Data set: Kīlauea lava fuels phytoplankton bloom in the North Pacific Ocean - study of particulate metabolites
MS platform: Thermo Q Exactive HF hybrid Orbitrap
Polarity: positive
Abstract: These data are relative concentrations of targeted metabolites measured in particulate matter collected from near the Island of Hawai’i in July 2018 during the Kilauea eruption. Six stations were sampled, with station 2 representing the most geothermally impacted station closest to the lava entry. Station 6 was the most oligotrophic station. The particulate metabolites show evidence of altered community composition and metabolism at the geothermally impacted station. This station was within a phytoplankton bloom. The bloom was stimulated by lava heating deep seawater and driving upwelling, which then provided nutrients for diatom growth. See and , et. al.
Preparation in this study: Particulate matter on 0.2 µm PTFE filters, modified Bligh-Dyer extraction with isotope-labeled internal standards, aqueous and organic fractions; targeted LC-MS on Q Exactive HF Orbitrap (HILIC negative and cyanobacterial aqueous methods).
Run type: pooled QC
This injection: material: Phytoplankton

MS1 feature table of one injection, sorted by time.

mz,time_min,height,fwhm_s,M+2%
222.6214,6.41,5.7e4,7,-
99.0140,6.41,4.4e4,5,-
197.0201,6.41,3.8e4,8,-
412.3044,6.42,1.2e5,3,-
94.5461,6.42,1.7e5,12,-
356.2544,6.42,6.3e4,2,-
209.0767,6.43,7.2e4,11,-
95.0496,6.43,4.3e5,15,-
222.6213,6.44,5.5e4,2,-
190.0582,6.44,4.3e4,20,-
188.5634,6.44,2.5e5,9,-
156.9906,6.44,2.5e5,3,-
111.0206,6.45,5.7e5,7,-
155.9935,6.45,2.1e5,478,-
197.0199,6.45,3.8e4,2,-
274.0896,6.45,3.7e4,8,-
625.0045,6.47,5.0e4,2,-
219.1605,6.47,4.1e4,54,-
183.9885,6.47,6.4e4,17,-
623.0077,6.47,5.7e4,3,-
304.2482,6.48,4.0e4,20,-
222.6223,6.48,5.7e4,4,-
111.0206,6.49,5.5e5,2,-
201.1306,6.49,1.0e5,60,-
405.8069,6.49,9.2e4,2,-
240.1390,6.49,5.6e4,48,-
141.9833,6.49,5.5e4,2,-
190.9793,6.49,4.4e4,23,-
214.9861,6.49,3.9e4,19,-
94.5465,6.50,2.0e5,13,-
218.1571,6.51,2.7e5,59,-
440.3121,6.52,2.3e5,2,-
153.1274,6.52,6.0e4,5,-
171.1379,6.52,4.8e4,4,-
201.1462,6.52,6.8e4,56,-
197.0200,6.52,3.7e4,4,-
102.0410,6.53,8.4e4,22,-
172.9961,6.53,3.6e4,6,-
202.1434,6.54,5.7e4,54,-
202.1801,6.54,4.2e4,3,-
101.7688,6.54,3.9e4,14,-
95.0496,6.54,4.5e5,5,-
120.0238,6.54,1.3e5,48,-
201.1499,6.55,1.5e5,60,-
340.1897,6.57,6.1e4,3,-
141.9835,6.57,5.1e4,8,-
349.1792,6.57,3.7e4,3,-
111.0206,6.58,5.4e5,5,-
387.1990,6.58,1.2e5,2,-
382.2437,6.58,9.6e4,2,-
365.2172,6.58,3.5e4,2,-
209.2012,6.59,4.3e4,28,-
95.0496,6.59,3.6e5,28,-
188.5634,6.60,2.1e5,6,-
111.0205,6.62,6.0e5,2,-
208.1332,6.62,4.8e4,43,-
300.2043,6.62,3.7e4,2,-
158.0029,6.63,5.2e5,18,-
146.0386,6.63,1.2e5,423,-
243.1591,6.63,4.8e4,2,-
102.0917,6.63,6.5e4,16,-
102.0274,6.64,7.1e4,5,-
183.9885,6.64,6.0e4,11,-
310.1810,6.64,3.6e4,2,-
188.5634,6.65,2.1e5,3,-
265.1231,6.65,1.5e5,3,-
181.1019,6.65,5.3e4,4,-
111.5221,6.65,4.9e4,5,-
468.8466,6.65,6.0e4,3,-
156.9906,6.67,2.4e5,6,-
209.0767,6.67,7.4e4,23,-
197.0200,6.67,4.1e4,2,-
198.0172,6.67,4.1e4,47,-
111.0205,6.68,5.5e5,4,-
200.1645,6.68,5.4e4,8,-
343.2116,6.69,1.6e5,3,-
280.1578,6.69,1.2e5,2,-
373.1793,6.70,1.5e5,3,-
679.5118,6.70,5.8e4,2,-
197.0199,6.70,4.3e4,2,-
248.1646,6.70,4.3e4,2,-
340.2596,6.70,1.6e5,2,-
103.0344,6.70,4.6e4,8,-
205.0860,6.71,9.1e4,3,-
180.5746,6.71,3.7e4,10,-
111.0206,6.71,5.4e5,4,-
124.0446,6.71,5.8e4,3,-
141.9834,6.71,4.7e4,6,-
102.0260,6.72,5.7e4,6,-
468.8467,6.73,3.8e4,2,-
412.7965,6.74,6.4e4,6,-
111.5220,6.74,5.6e4,5,-
462.3489,6.75,3.8e4,3,-
281.1384,6.75,3.6e4,3,-
426.2699,6.76,1.6e5,2,-
288.2170,6.76,6.9e4,3,-
431.2254,6.76,6.8e4,3,-
141.9833,6.76,4.5e4,4,-
180.5437,6.76,3.6e4,35,-
195.9935,6.77,1.5e5,630,-
197.0200,6.77,3.9e4,7,-
169.0088,6.78,5.7e4,4,-
188.5634,6.79,2.0e5,8,-
102.0414,6.79,6.3e4,10,-
356.7464,6.79,4.8e4,2,-
156.9907,6.80,2.4e5,3,-
231.1431,6.81,7.5e4,3,-
373.1278,6.81,3.8e4,6,-
111.0206,6.82,5.9e5,2,-
188.5634,6.82,2.1e5,4,-
111.0206,6.83,5.0e5,2,-
127.0755,6.83,5.4e4,5,-
141.9835,6.83,5.3e4,6,-
102.1281,6.83,7.5e4,311,-
307.1176,6.84,1.6e5,3,-
169.0859,6.84,5.9e4,4,-
111.0206,6.84,5.2e5,3,-
222.6223,6.84,5.5e4,4,-
188.5634,6.88,2.1e5,5,-
200.0328,6.88,4.2e4,18,-
102.0276,6.89,7.4e4,7,-
183.9886,6.89,5.9e4,17,-
141.9834,6.89,4.4e4,3,-
134.0895,6.89,4.1e4,2,-
124.0413,6.90,2.2e5,10,-
111.5222,6.90,5.6e4,10,-
222.6225,6.90,5.0e4,3,-
214.9862,6.90,3.9e4,16,-
470.2964,6.91,2.4e5,2,-
135.0966,6.91,4.8e4,3,-
141.9833,6.91,4.3e4,4,-
156.9907,6.91,2.3e5,5,-
133.0841,6.91,1.1e5,3,-
134.0903,6.92,1.1e5,2,-
301.1789,6.92,4.7e4,2,-
412.7967,6.92,4.2e4,3,-
302.1851,6.92,3.6e4,2,-
304.6904,6.93,3.7e4,12,-
197.0199,6.94,3.7e4,1,-
158.0029,6.95,5.1e5,5,-
163.0754,6.95,9.8e4,4,-
261.1097,6.95,7.1e4,3,-
111.5220,6.95,4.1e4,3,-
181.1223,6.95,4.5e4,6,-
469.3389,6.96,5.1e4,7,-
98.9951,6.97,9.6e4,327,-
111.0206,6.97,5.7e5,8,-
158.9614,6.97,2.8e5,88,-
227.1278,6.98,8.1e4,3,-
171.0345,6.99,4.9e5,346,-
141.9835,6.99,5.9e4,5,-
158.0029,6.99,4.6e5,4,-
396.8017,6.99,1.0e5,3,-
209.0767,7.00,8.2e4,6,-
138.1278,7.00,3.7e4,2,-
338.0906,7.00,3.6e4,13,-
111.0206,7.01,5.6e5,3,-
188.5634,7.01,2.2e5,9,-
513.3249,7.01,1.1e5,3,-
111.5219,7.01,4.3e4,6,-
156.9907,7.01,2.4e5,2,-
514.3223,7.03,2.6e5,2,-
141.9834,7.03,4.8e4,3,-
197.0201,7.03,3.8e4,5,-
124.0413,7.03,2.3e5,10,-
183.9885,7.03,6.0e4,21,-
413.2885,7.03,5.8e4,2,-
246.1700,7.03,5.4e4,3,-
222.6224,7.03,4.4e4,2,-
502.3015,7.03,4.2e4,2,-
192.1383,7.04,1.1e5,4,-
193.0627,7.04,4.2e4,29,-
111.0206,7.05,5.3e5,3,-
222.6206,7.05,6.0e4,19,-
167.5485,7.06,7.5e4,21,-
163.0754,7.07,1.0e5,4,-
261.1098,7.07,1.1e5,3,-
239.1278,7.07,8.9e4,3,-
209.0768,7.08,7.3e4,16,-
111.5222,7.08,6.3e4,8,-
95.0496,7.09,3.4e5,32,-
156.9907,7.09,2.4e5,4,-
124.0447,7.09,6.4e4,1,-
219.1431,7.09,5.8e4,3,-
112.0375,7.09,3.8e4,45,-
246.2428,7.10,1.1e5,7,-
168.0162,7.11,4.8e5,515,-
456.2747,7.11,3.9e5,3,-
297.2061,7.11,3.6e4,3,-
141.9835,7.12,5.0e4,5,-
110.0091,7.12,3.7e4,57,-
222.6228,7.12,5.2e4,6,-
558.3488,7.13,2.6e5,2,-
197.0201,7.13,4.9e4,3,-
214.9862,7.13,3.9e4,7,-
156.9907,7.13,2.5e5,2,-
102.0274,7.14,7.1e4,12,-
102.0411,7.15,8.2e4,24,-
122.5565,7.15,4.0e4,8,-
144.9940,7.15,3.9e4,9,-
